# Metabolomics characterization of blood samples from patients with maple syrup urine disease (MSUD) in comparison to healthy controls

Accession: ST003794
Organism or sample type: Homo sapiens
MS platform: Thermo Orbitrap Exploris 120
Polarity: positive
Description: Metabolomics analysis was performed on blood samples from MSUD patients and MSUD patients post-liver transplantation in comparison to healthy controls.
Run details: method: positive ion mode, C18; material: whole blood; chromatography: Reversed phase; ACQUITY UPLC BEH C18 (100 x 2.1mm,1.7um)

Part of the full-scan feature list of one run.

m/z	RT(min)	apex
83.536	2.12	2.4e6
110.009	2.13	7.8e6
132.077	2.13	1.7e6
113.964	2.13	1.7e6
195.065	2.14	9.1e5
102.092	2.15	7.6e6
114.092	2.15	5.8e6
269.087	2.16	8.8e5
155.081	2.16	7.7e5
222.112	2.16	2.4e6
81.521	2.16	1.5e6
95.049	2.16	1.5e6
110.009	2.17	8.1e6
82.014	2.17	3.5e6
194.117	2.17	1.6e6
84.078	2.17	1.1e6
94.045	2.18	8.4e6
419.176	2.18	3.5e6
84.067	2.18	1.3e6
221.077	2.18	8.6e5
82.066	2.19	1.2e7
83.536	2.19	3.2e6
219.134	2.19	2.6e6
94.546	2.19	9.7e5
136.076	2.19	9.1e5
97.992	2.19	7.7e5
88.076	2.20	6.1e6
132.077	2.20	1.2e6
102.092	2.20	6.3e6
250.093	2.21	1.5e6
103.112	2.22	4.8e6
95.049	2.22	1.2e6
102.092	2.23	7.2e6
82.014	2.23	4.1e6
212.121	2.23	1.9e6
84.078	2.23	1.4e6
246.144	2.23	2.4e6
295.128	2.23	1.4e6
110.009	2.24	7.5e6
94.045	2.26	1.0e7
